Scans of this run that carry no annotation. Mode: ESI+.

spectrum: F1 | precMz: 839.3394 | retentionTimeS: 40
(839.3376,15)
(717.0651,1)
(654.8642,1)
(453.1659,100)
(451.7085,2)
(425.1318,11)

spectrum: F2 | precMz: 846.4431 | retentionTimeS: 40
(846.4379,19)
(432.2359,46)
(415.2097,100)
(413.8841,1)
(397.1999,2)
(295.1170,2)
(281.1381,7)
(135.0804,3)
(119.0859,12)

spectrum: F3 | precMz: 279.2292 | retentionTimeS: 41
(279.2302,14)
(219.0920,5)
(219.0535,16)
(219.0181,10)
(201.0457,21)
(177.0442,10)
(177.0079,17)
(173.0544,4)
(159.0319,32)
(158.9953,65)
(149.0231,28)
(116.9867,6)
(98.9761,100)
(81.0699,3)

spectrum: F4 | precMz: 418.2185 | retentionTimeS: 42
(418.2219,100)
(401.3406,5)
(400.2028,2)
(383.2370,5)
(280.1346,5)
(149.0959,4)
(136.0816,8)
(121.0925,19)
(120.0892,57)
(119.0854,49)
(91.0579,3)

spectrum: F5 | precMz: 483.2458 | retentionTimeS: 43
(483.2497,100)
(466.3803,6)
(423.2193,8)
(415.2159,20)
(415.1960,11)
(379.2248,8)
(281.1359,9)
(178.1135,3)
(119.0845,13)
(69.0466,23)

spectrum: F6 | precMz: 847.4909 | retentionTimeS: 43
(433.2422,48)
(432.2384,49)
(416.2158,98)
(415.2122,100)
(398.2020,1)
(397.2013,2)
(296.1210,1)
(295.1177,2)
(282.1428,3)
(281.1389,7)
(135.0803,4)
(120.0887,4)
(119.0858,17)

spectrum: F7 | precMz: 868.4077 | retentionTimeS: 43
(454.1709,95)
(453.1670,100)

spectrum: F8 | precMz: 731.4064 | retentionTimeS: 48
(731.4088,15)
(671.1599,1)
(629.1572,2)
(611.1469,11)
(551.1360,2)
(453.1658,5)
(437.1928,100)
(417.2157,1)
(416.2104,2)
(415.2074,1)
(410.1799,1)
(317.2089,7)

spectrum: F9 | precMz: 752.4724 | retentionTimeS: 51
(752.4728,4)
(432.2379,25)
(415.2116,100)
(397.2007,1)
(338.2648,2)
(337.2547,2)
(303.2323,3)
(295.1154,1)
(281.1377,7)
(135.0802,3)
(119.0855,11)

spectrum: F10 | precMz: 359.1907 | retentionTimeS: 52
(359.1943,100)
(342.0965,22)
(341.2109,3)
(341.1780,84)
(257.9744,3)
(257.9626,6)
(257.0013,4)
(256.9662,6)
(240.9854,7)
(239.0032,7)
(215.0018,3)
(209.0472,3)
(196.9529,6)
(136.9285,9)

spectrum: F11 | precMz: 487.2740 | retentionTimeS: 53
(487.2787,100)
(365.2134,7)
(88.1116,1)
(73.0794,1)
(59.0816,2)
(59.0629,15)

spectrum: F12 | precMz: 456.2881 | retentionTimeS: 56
(456.2821,100)
(421.2657,5)
(421.2102,5)
(414.9538,3)
(362.9626,3)
(362.9411,3)
(360.1904,11)
(344.9559,2)
(344.9376,5)
(342.1856,2)
(149.0276,4)
(88.1137,49)
(88.0747,4)
(59.0629,11)

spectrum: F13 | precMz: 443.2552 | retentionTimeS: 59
(443.2511,100)
(383.1930,19)
(383.0125,12)
(365.1808,18)
(357.0135,9)
(338.9986,9)
(322.9828,9)
(322.9638,8)
(256.9625,8)
(172.9790,10)
(172.9418,15)
(130.9327,12)
(119.0843,8)
(59.0630,33)

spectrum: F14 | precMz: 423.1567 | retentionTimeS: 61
(423.1573,100)
(406.1724,19)
(406.1645,4)
(406.1418,4)
(405.2022,3)
(350.0999,12)
(319.0757,1)
(256.8631,3)
(233.0050,2)
(214.9917,3)
(175.0181,1)
(167.0332,3)
(149.0174,5)

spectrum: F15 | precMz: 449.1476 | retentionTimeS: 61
(449.1534,100)
(393.0860,67)
(337.0435,5)
(337.0186,27)
(59.0623,2)

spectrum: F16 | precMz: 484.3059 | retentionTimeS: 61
(484.3047,100)
(467.3429,16)
(363.2463,11)
(285.0358,10)
(282.1232,6)
(100.1093,4)
(88.1120,36)

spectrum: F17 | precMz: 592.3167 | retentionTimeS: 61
(512.4052,11)
(88.1133,100)

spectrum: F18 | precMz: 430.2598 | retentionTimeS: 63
(430.2545,44)
(413.1947,6)
(384.3328,2)
(279.1241,2)
(251.1257,11)
(133.0889,1)
(133.0637,11)
(119.0820,1)
(88.1125,100)

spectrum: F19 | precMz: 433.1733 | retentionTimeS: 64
(416.3250,3)
(416.2632,5)
(416.2141,100)
(415.1999,3)
(414.9511,5)
(414.8878,4)
(282.1363,7)
(281.1462,10)
(136.0845,9)
(135.0815,13)
(133.0602,4)
(120.0884,13)
(119.0849,34)
(117.0681,2)

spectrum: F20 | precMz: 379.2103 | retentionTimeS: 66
(319.1487,17)
(319.0021,7)
(276.9526,14)
(275.0117,14)
(274.9691,7)
(258.9659,28)
(257.0032,9)
(256.9646,28)
(232.9622,23)
(214.9538,100)
(196.9441,9)
(172.9422,19)
(154.9373,6)
(149.0241,19)

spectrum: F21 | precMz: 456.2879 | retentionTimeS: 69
(456.2888,100)
(439.3152,3)
(393.9509,8)
(274.9688,2)
(156.1368,5)
(149.0244,5)
(88.1121,41)
(88.0754,1)
(59.0627,3)

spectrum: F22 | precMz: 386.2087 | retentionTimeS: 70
(386.2085,67)
(369.1817,48)
(369.1219,18)
(351.2108,33)
(323.2227,23)
(313.1191,100)
(309.1734,21)
(281.1747,96)
(219.1384,44)
(215.1418,44)
(201.1277,20)
(173.1315,28)
(165.0949,19)
(159.0787,19)

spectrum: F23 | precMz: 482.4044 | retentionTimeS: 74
(482.4043,29)
(465.3741,7)
(464.3052,11)
(429.0699,6)
(355.0675,3)
(299.2577,3)
(283.1728,21)
(281.0522,4)
(184.0726,100)
(177.1125,3)
(133.0873,4)
(124.9975,4)
(104.1104,3)
(89.0636,4)

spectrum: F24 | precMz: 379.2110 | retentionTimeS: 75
(276.9867,9)
(275.0096,7)
(258.9731,10)
(258.9612,9)
(258.9481,19)
(257.9691,8)
(256.9666,36)
(234.9546,9)
(232.9683,33)
(214.9547,100)
(196.9388,7)
(172.9473,11)
(154.9303,14)
(149.0221,26)

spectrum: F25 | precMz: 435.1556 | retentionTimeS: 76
(435.1574,100)
(330.9272,2)
(286.8928,4)
(256.9651,1)

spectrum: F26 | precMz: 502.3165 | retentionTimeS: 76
(502.3166,100)
(133.0882,3)
(88.1131,14)

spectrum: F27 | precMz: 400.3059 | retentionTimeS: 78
(400.3028,60)
(383.2773,78)
(382.3282,16)
(296.9489,9)
(271.1548,100)
(256.9633,18)
(249.1189,36)
(233.1213,12)
(200.0696,7)
(165.0947,10)
(133.0650,26)
(121.0668,20)
(89.0673,13)
(88.1143,30)

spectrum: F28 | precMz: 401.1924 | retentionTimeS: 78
(401.1936,100)
(384.3034,4)
(357.0044,10)
(341.1184,6)
(341.0956,9)
(340.9555,3)
(296.9623,15)
(289.0852,8)
(289.0660,2)
(278.9625,2)
(272.1614,4)
(271.1527,13)
(250.1231,7)
(192.9416,3)

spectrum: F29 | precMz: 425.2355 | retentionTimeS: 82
(365.0802,15)
(233.1169,23)
(215.0299,23)
(133.0624,100)
(89.0630,36)

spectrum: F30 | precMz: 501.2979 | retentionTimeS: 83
(501.2936,100)
(471.2424,4)
(457.1503,7)
(59.0618,23)

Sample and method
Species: Rattus norvegicus
Study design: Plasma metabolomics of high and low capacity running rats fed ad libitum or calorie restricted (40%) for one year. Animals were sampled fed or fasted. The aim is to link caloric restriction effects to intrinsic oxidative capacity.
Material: plasma
Treatment: caloric restriction 40%
Time: 52 weeks of diet
Method: reversed phase LC-QTOF
Genotype: high capacity runner
Feeding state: Fast
Data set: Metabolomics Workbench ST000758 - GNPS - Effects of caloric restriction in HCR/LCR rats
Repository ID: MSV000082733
